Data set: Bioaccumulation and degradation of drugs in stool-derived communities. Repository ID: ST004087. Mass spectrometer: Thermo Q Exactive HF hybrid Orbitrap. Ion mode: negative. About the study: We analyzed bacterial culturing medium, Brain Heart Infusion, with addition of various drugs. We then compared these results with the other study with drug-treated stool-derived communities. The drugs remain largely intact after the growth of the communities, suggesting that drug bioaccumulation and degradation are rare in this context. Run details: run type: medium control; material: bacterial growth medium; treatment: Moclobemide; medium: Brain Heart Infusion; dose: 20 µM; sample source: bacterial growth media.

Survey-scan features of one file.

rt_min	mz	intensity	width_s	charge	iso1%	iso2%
2.82	261.073	2.6e5	3	-	-	-
2.82	328.152	2.5e5	2	-	-	-
2.82	404.187	2.3e5	7	-	-	-
2.82	368.194	1.9e5	5	-	-	-
2.82	344.147	1.6e5	2	-	-	-
2.82	432.210	1.4e5	8	-	-	-
2.82	115.039	1.3e5	12	-	-	-
2.82	138.984	1.2e6	2	-	-	-
2.82	220.082	1.0e6	2	-	-	-
2.82	87.008	9.7e5	7	-	-	-
2.82	374.168	8.9e5	2	-	-	-
2.82	389.168	7.4e5	3	-	-	-
2.82	146.542	6.5e5	2	-	-	-
2.82	201.981	6.3e5	2	-	-	-
2.82	145.551	6.0e5	2	-	-	-
2.82	629.310	6.0e5	2	-	-	-
2.82	345.142	5.6e5	2	-	-	-
2.82	279.018	5.0e5	2	-	-	-
2.82	253.013	4.8e5	2	-	-	-
2.82	419.131	4.5e5	2	-	-	-
2.82	345.050	4.3e5	3	-	-	-
2.82	502.216	4.2e5	3	-	-	-
2.82	393.994	4.1e5	2	-	-	-
2.82	182.996	4.0e5	3	-	-	-
2.82	160.061	4.0e5	4	-	-	-
2.82	267.072	2.7e5	4	-	-	-
2.82	94.994	2.7e5	3	-	-	-
2.82	132.923	2.6e5	6	-	-	-
2.82	260.039	2.5e5	2	-	-	-
2.82	573.254	2.5e5	2	-	-	-
2.82	391.183	2.5e5	2	-	-	-
2.82	658.306	2.4e5	3	-	-	-
2.82	191.974	1.9e5	7	-	-	-
2.82	415.184	1.9e5	6	-	-	-
2.83	280.104	1.3e6	3	1	14	-
2.83	417.163	1.1e6	2	-	-	-
2.83	193.035	5.6e5	6	-	-	-
2.83	258.110	5.4e5	2	-	-	-
2.83	602.196	5.2e5	2	-	-	-
2.83	85.028	4.2e5	6	-	-	-
2.83	205.976	4.0e5	1	-	-	-
2.83	443.080	3.9e5	2	-	-	-
2.83	676.306	3.8e5	2	-	-	-
2.83	289.067	3.3e5	3	-	-	-
2.83	337.126	3.0e5	4	-	-	-
2.83	357.226	2.8e5	4	-	-	-
2.83	278.125	2.8e5	5	-	-	-
2.83	397.147	2.3e5	2	-	-	-
2.83	459.137	2.2e5	2	-	-	-
2.83	333.093	1.7e5	3	-	-	-
2.83	261.109	1.6e5	4	-	-	-
2.83	490.216	1.6e5	5	-	-	-
2.84	318.131	1.4e6	3	-	-	-
2.84	174.088	1.3e6	2	-	-	-
2.84	343.210	9.1e5	2	-	-	-
2.84	202.083	8.6e5	2	-	-	-
2.84	393.153	8.6e5	3	-	-	-
2.84	456.210	8.2e5	2	1	25	-
2.84	190.035	3.0e5	2	-	-	-
2.84	343.235	2.7e5	3	-	-	-
2.84	308.099	5.9e5	3	-	-	-
2.84	276.120	5.7e5	4	-	-	-
2.84	324.168	5.3e5	3	-	-	-
2.84	574.213	2.3e5	2	-	-	-
2.84	423.152	2.2e5	2	-	-	-
2.85	523.325	9.9e5	3	1	44	-
2.85	171.006	7.4e5	2	-	-	-
2.85	293.049	5.7e5	3	-	-	-
2.85	329.220	4.5e5	5	-	-	-
2.85	235.076	3.6e5	2	-	-	-
2.85	215.033	2.9e5	2	-	-	-
2.85	561.216	2.3e5	2	-	-	-
2.85	313.152	2.0e5	2	-	-	-
2.85	711.406	1.8e5	2	-	-	-
2.85	291.120	1.4e5	3	-	-	-
2.86	210.991	1.3e6	2	-	-	-
2.86	315.204	9.0e5	3	-	-	-
2.86	547.227	8.5e5	3	2	61	-
2.86	511.098	5.0e5	2	-	-	-
2.86	415.231	5.0e5	3	-	-	-
2.86	559.199	4.6e5	2	-	-	-
2.86	385.173	3.9e5	2	-	-	-
2.86	701.275	3.4e5	2	-	-	-
2.86	504.232	2.4e5	2	-	-	-
2.86	537.168	2.0e5	2	-	-	-
2.86	149.008	2.0e5	3	-	-	-
2.86	674.264	1.9e5	2	-	-	-
2.86	446.152	1.5e5	2	-	-	-
2.86	159.077	1.5e5	2	-	-	-
2.86	367.136	1.4e5	2	-	-	-
2.86	146.938	1.3e5	4	-	-	-
2.87	341.109	1.3e6	2	1	13	-
2.87	377.086	1.0e6	2	-	-	-
2.87	545.184	1.0e6	2	1	26	-
2.87	431.104	9.2e5	3	1	16	-
2.87	729.232	7.1e5	2	-	-	-
2.87	459.045	6.2e5	2	-	-	-
2.87	473.163	4.6e5	2	-	-	-
2.87	96.778	4.5e5	2	-	-	-
2.87	96.780	3.5e5	2	-	-	-
2.87	601.212	2.8e5	2	-	-	-
2.87	600.300	2.6e5	2	-	-	-
2.87	475.131	2.5e5	2	-	-	-
2.87	122.071	2.4e5	2	-	-	-
2.87	533.137	2.3e5	2	-	-	-
2.87	311.038	2.2e5	2	-	-	-
2.87	168.042	2.1e5	2	-	-	-
2.87	166.062	1.8e5	2	-	-	-
2.87	499.180	1.8e5	2	-	-	-
2.87	358.173	1.8e5	2	-	-	-
2.87	320.146	1.6e5	2	-	-	-
2.87	592.210	1.5e5	2	-	-	-
2.87	557.258	1.5e5	3	-	-	-
2.87	532.189	1.4e5	2	-	-	-
2.87	403.184	1.4e6	3	-	-	-
2.87	589.210	1.1e6	2	1	33	-
2.87	558.216	1.0e6	2	-	-	-
2.87	354.178	8.2e5	2	1	17	-
2.87	722.301	7.9e5	2	1	29	-
2.87	228.064	6.9e5	3	-	-	-
2.87	598.285	5.3e5	2	1	32	-
2.87	250.093	4.6e5	4	-	-	-
2.87	373.192	4.3e5	2	-	-	-
2.87	414.200	3.6e5	2	-	-	-
2.87	167.997	3.4e5	2	-	-	-
2.87	401.168	3.3e5	3	-	-	-
2.87	379.082	3.1e5	2	-	-	-
2.87	396.189	2.5e5	6	-	-	-
2.87	416.251	2.0e5	4	-	-	-
2.87	412.256	1.7e5	2	-	-	-
2.87	304.145	1.6e5	2	-	-	-
2.88	272.173	1.5e6	3	1	10	-
2.88	547.200	1.5e6	1	-	-	-
2.88	433.194	1.1e6	2	-	-	-
2.88	323.029	7.7e5	2	-	-	-
2.88	304.115	6.9e5	2	-	-	-
2.88	419.179	4.6e5	3	-	-	-
2.88	329.147	4.2e5	2	-	-	-
2.88	518.173	4.1e5	2	-	-	-
2.88	587.269	3.2e5	5	-	-	-
2.88	276.139	2.8e5	2	-	-	-
2.88	447.173	2.7e5	4	-	-	-
2.88	543.690	2.6e5	4	-	-	-
2.88	422.178	2.1e5	2	-	-	-
2.88	373.221	2.1e5	3	-	-	-
2.88	665.146	1.9e5	2	-	-	-
2.88	375.152	1.9e5	3	-	-	-
2.88	487.216	1.9e5	2	-	-	-
2.89	253.131	6.8e5	2	-	-	-
2.89	473.091	5.9e5	2	-	-	-
2.89	178.072	5.0e5	2	-	-	-
2.89	544.226	4.4e5	2	1	30	-
2.89	460.205	3.5e5	7	1	31	-
2.89	343.162	3.1e5	4	-	-	-
2.89	206.067	2.5e5	2	-	-	-
2.89	348.141	2.0e5	2	-	-	-
2.89	400.231	1.5e5	5	-	-	-
2.89	362.023	1.5e5	2	-	-	-
2.89	319.077	1.4e5	2	-	-	-
2.89	273.121	1.3e5	2	-	-	-
2.89	190.968	1.4e6	9	-	-	-
2.89	161.056	9.8e5	2	-	-	-
2.89	246.109	6.7e5	2	-	-	-
2.89	677.338	4.3e5	2	-	-	-
2.89	329.195	2.3e5	3	-	-	-
2.89	336.168	2.0e5	2	-	-	-
2.89	140.011	1.5e5	2	-	-	-
2.89	453.211	1.5e5	3	-	-	-
2.90	115.003	9.9e5	2	-	-	-
2.90	114.019	5.1e5	2	-	-	-
2.90	303.060	4.6e5	2	-	-	-
2.90	537.063	4.5e5	2	-	-	-
2.90	88.987	4.3e5	4	-	-	-
2.90	373.066	4.2e5	2	-	-	-
2.90	133.027	4.0e5	2	-	-	-
2.90	415.123	3.9e5	1	-	-	-
2.90	185.056	3.9e5	3	-	-	-
2.90	178.884	3.2e5	2	-	-	-
2.90	405.071	3.1e5	2	-	-	-
2.90	191.036	3.0e5	3	-	-	-
2.90	236.023	2.6e5	2	-	-	-
2.90	371.157	2.6e5	4	-	-	-
2.90	166.965	2.3e5	3	-	-	-
2.90	198.991	2.1e5	2	-	-	-
2.90	71.013	1.8e5	3	-	-	-
2.90	543.243	1.7e5	2	-	-	-
2.90	279.018	1.5e5	2	-	-	-
2.91	483.294	1.2e6	2	1	26	-
2.91	308.162	4.8e5	2	-	-	-
2.91	197.894	4.7e5	2	-	-	-
2.91	189.051	4.5e5	5	-	-	-
2.91	257.114	4.2e5	2	-	-	-
2.91	257.126	4.1e5	3	-	-	-
2.91	355.103	3.8e5	1	-	-	-
2.91	264.147	3.5e5	2	-	-	-
2.91	581.271	3.4e5	2	-	-	-
2.91	485.201	2.0e5	6	-	-	-
2.91	370.150	1.9e5	2	-	-	-
2.91	204.014	1.9e5	2	-	-	-
2.91	114.055	1.7e5	9	-	-	-
2.91	97.238	1.7e5	2	-	-	-
2.91	259.034	1.6e5	2	-	-	-
2.91	412.883	1.6e5	2	-	-	-
2.91	186.964	1.3e5	2	-	-	-
2.91	322.045	1.4e6	3	-	-	-
2.91	303.131	7.4e5	3	-	-	-
2.91	202.083	7.0e5	3	-	-	-
2.91	342.143	6.3e5	2	-	-	-
2.91	443.632	4.7e5	3	2	36	-
2.91	164.956	4.5e5	3	-	-	-
2.91	158.925	4.3e5	2	-	-	-
2.91	420.022	4.2e5	2	-	-	-
2.91	559.237	3.4e5	3	-	-	-
2.91	178.940	3.3e5	2	-	-	-
2.91	112.936	2.9e5	2	-	-	-
2.91	376.136	2.9e5	2	-	-	-
2.91	310.152	1.7e5	2	-	-	-
2.91	73.232	1.7e5	2	-	-	-
2.91	443.192	1.5e5	2	-	-	-
2.92	331.055	3.3e5	2	-	-	-
2.92	401.108	3.2e5	2	-	-	-
2.92	203.019	2.9e5	2	-	-	-
2.92	238.002	2.4e5	2	-	-	-
2.92	216.928	2.4e5	3	-	-	-
2.92	272.089	2.2e5	2	-	-	-
2.92	364.065	1.8e5	3	-	-	-
2.93	423.163	5.5e5	5	-	-	-
2.93	460.028	4.8e5	2	-	-	-
2.93	210.962	4.1e5	3	-	-	-
2.93	301.188	3.5e5	5	-	-	-
2.93	412.113	2.7e5	3	-	-	-
2.93	277.033	2.7e5	3	-	-	-
2.93	372.081	2.2e5	2	-	-	-
2.93	199.001	1.9e5	4	-	-	-
2.93	688.353	1.5e5	4	-	-	-
2.93	332.110	1.3e5	6	-	-	-
2.94	369.058	9.6e5	1	-	-	-
2.94	383.059	6.6e5	1	-	-	-
2.94	300.049	5.0e5	2	-	-	-
2.94	433.158	4.7e5	3	-	-	-
2.94	248.077	2.3e5	2	-	-	-
2.94	297.083	2.3e5	4	-	-	-
2.94	404.131	2.2e5	2	-	-	-
2.94	330.071	2.2e5	3	-	-	-
2.94	218.067	1.5e5	4	-	-	-
2.94	246.073	1.3e6	2	-	-	-
2.94	156.077	1.2e6	2	-	-	-
2.94	274.105	1.1e6	3	1	13	-
2.94	444.246	6.6e5	2	-	-	-
2.94	268.055	6.4e5	1	-	-	-
2.94	328.174	6.1e5	1	-	-	-
2.94	673.270	5.9e5	2	1	32	-
2.94	362.121	4.5e5	3	-	-	-
2.94	262.076	3.5e5	3	-	-	-
2.94	293.099	2.6e5	3	-	-	-
2.94	251.115	2.4e5	3	-	-	-
2.94	262.104	2.2e5	4	-	-	-
2.94	501.268	1.5e5	2	-	-	-
2.95	308.099	1.4e6	3	1	10	-
2.95	174.101	1.3e6	3	1	9	-
2.95	393.222	1.3e6	2	-	-	-
2.95	309.132	1.3e6	2	-	-	-
2.95	179.056	1.2e6	4	1	11	-
2.95	188.067	1.2e6	2	-	-	-
2.95	259.105	1.1e6	2	-	-	-
2.95	445.193	1.1e6	2	1	17	-
2.95	242.151	8.5e5	3	1	12	-
2.95	266.088	8.4e5	3	1	20	-
2.95	180.148	8.2e5	2	-	-	-
2.95	345.214	7.9e5	3	-	-	-
2.95	292.115	7.8e5	2	-	-	-
2.95	619.305	7.6e5	2	-	-	-
2.95	155.059	6.3e5	2	-	-	-
2.95	195.051	5.4e5	4	-	-	-
2.95	280.104	5.2e5	3	-	-	-
2.95	93.045	4.5e5	2	-	-	-
2.95	236.077	4.5e5	3	-	-	-
2.95	320.110	4.4e5	4	-	-	-
2.95	420.174	4.1e5	2	-	-	-
2.95	61.987	3.6e5	6	-	-	-
2.95	387.152	3.4e5	2	-	-	-
2.95	505.179	3.3e5	3	-	-	-
2.95	250.093	3.2e5	3	-	-	-
2.95	430.230	3.1e5	3	-	-	-
2.95	673.317	2.9e5	2	-	-	-
2.95	351.141	2.8e5	2	-	-	-
2.95	110.072	2.7e5	2	-	-	-
2.95	165.040	2.7e5	3	-	-	-
2.95	137.035	2.7e5	2	-	-	-
2.95	420.235	2.2e5	6	-	-	-
2.95	307.115	2.1e5	3	-	-	-
2.95	346.137	1.9e5	2	-	-	-
2.95	455.263	1.8e5	2	-	-	-
2.95	177.059	1.4e5	3	-	-	-
2.96	333.142	1.5e6	2	1	12	-
2.96	373.209	1.2e6	3	1	12	-
2.96	68.995	7.1e5	13	-	-	-
2.96	289.116	5.8e5	2	-	-	-
2.96	472.205	4.4e5	2	-	-	-
2.96	239.115	4.3e5	2	-	-	-
2.96	376.102	4.0e5	2	-	-	-
2.96	359.194	3.5e5	4	-	-	-
2.96	317.110	3.4e5	4	-	-	-
2.96	331.126	3.2e5	3	-	-	-
2.96	460.242	3.1e5	3	-	-	-
2.96	372.225	2.9e5	3	-	-	-
2.96	367.136	2.7e5	3	-	-	-
2.96	402.236	2.2e5	3	-	-	-
2.96	206.067	2.0e5	3	-	-	-
2.96	531.279	1.9e5	2	-	-	-
2.96	332.032	1.9e5	2	-	-	-
2.96	416.215	1.7e5	3	-	-	-
2.96	459.258	1.4e5	2	-	-	-
2.96	473.273	1.3e5	2	-	-	-
2.96	108.056	1.3e5	3	-	-	-
2.96	243.062	1.0e6	3	1	12	-
2.96	211.083	9.7e5	2	1	8	-
2.96	215.067	9.3e5	3	-	-	-
2.96	171.041	7.7e5	2	-	-	-
2.96	287.173	6.8e5	2	-	-	-
2.96	290.100	6.1e5	3	-	-	-
2.96	325.162	6.0e5	2	-	-	-
2.96	153.148	4.9e5	2	-	-	-
2.96	162.040	4.8e5	3	-	-	-
2.96	358.210	3.8e5	3	-	-	-
2.96	146.095	3.4e5	2	-	-	-
2.96	305.018	2.8e5	2	-	-	-
2.96	516.280	2.6e5	2	-	-	-
2.96	248.089	2.2e5	2	-	-	-
2.96	296.136	2.2e5	3	-	-	-
2.96	326.147	2.1e5	2	-	-	-
2.96	388.220	2.1e5	2	-	-	-
2.96	135.029	1.5e5	3	-	-	-
2.96	349.137	1.3e5	2	-	-	-
2.96	408.199	1.3e5	3	-	-	-
2.97	575.232	1.4e6	3	1	24	-
2.97	260.089	1.3e6	6	1	11	-
2.97	100.933	6.8e5	9	-	-	-
2.97	337.125	6.3e5	3	-	-	-
2.97	388.147	6.0e5	2	-	-	-
2.97	460.224	5.9e5	2	-	-	-
2.97	406.220	5.7e5	3	-	-	-
2.97	492.295	4.0e5	3	1	25	-
2.97	361.137	3.8e5	4	-	-	-
2.97	245.089	3.2e5	2	-	-	-
2.97	395.131	2.7e5	2	-	-	-
2.97	382.173	2.6e5	2	-	-	-
2.97	391.147	2.4e5	3	-	-	-
2.97	357.104	2.0e5	3	-	-	-
2.97	318.094	1.9e5	2	-	-	-
2.97	432.174	1.8e5	3	-	-	-
2.97	444.174	1.8e5	3	-	-	-
2.97	432.247	1.7e5	2	-	-	-
2.97	217.083	1.7e5	3	-	-	-
2.97	479.200	1.6e5	2	-	-	-
2.97	403.147	1.6e5	3	-	-	-
2.97	204.051	1.4e5	2	-	-	-
2.97	419.142	1.4e5	2	-	-	-
2.97	390.116	1.3e5	2	-	-	-
2.97	367.174	1.3e5	2	-	-	-
2.98	283.105	1.3e6	2	-	-	-
2.98	491.163	1.1e6	3	1	22	-
2.98	116.928	8.6e5	12	-	-	-
2.98	348.105	6.8e5	3	1	16	-
2.98	497.102	4.6e5	2	-	-	-
2.98	365.120	3.8e5	3	-	-	-
2.98	347.121	3.2e5	4	-	-	-
2.98	317.183	2.6e5	3	-	-	-
2.98	418.158	2.1e5	2	-	-	-
2.98	417.103	1.8e5	2	-	-	-
2.98	314.113	1.7e5	2	-	-	-
2.98	279.066	1.4e5	3	-	-	-
2.98	293.049	1.4e5	6	-	-	-
2.98	354.142	1.3e5	2	-	-	-
2.98	377.132	1.3e5	3	-	-	-
2.98	517.263	1.3e5	2	-	-	-
2.98	282.121	1.1e6	3	1	11	-
2.98	294.083	1.1e6	3	1	11	-
2.98	115.920	6.4e5	6	-	-	-
2.98	519.158	3.8e5	2	-	-	-
2.98	462.185	3.1e5	3	1	14	-
2.98	532.238	2.9e5	2	-	-	-
2.98	242.078	2.6e5	2	-	-	-
2.98	306.094	1.7e5	2	-	-	-
2.98	191.003	1.3e5	3	-	-	-
2.99	245.125	9.2e5	2	-	-	-
2.99	274.152	7.5e5	2	-	-	-
2.99	345.178	4.6e5	3	1	17	-
2.99	229.046	3.8e5	3	-	-	-
2.99	191.029	3.1e5	16	-	-	-
2.99	217.119	2.9e5	6	-	-	-
2.99	660.809	2.5e5	3	2	65	-
2.99	490.179	2.4e5	2	-	-	-
2.99	316.115	2.3e5	4	-	-	-
2.99	276.084	2.1e5	4	-	-	-
2.99	520.750	1.9e5	2	2	64	-
2.99	540.172	1.5e5	2	-	-	-
2.99	344.123	1.4e5	1	-	-	-
3.00	201.051	6.6e5	2	-	-	-
3.00	317.147	4.9e5	3	-	-	-
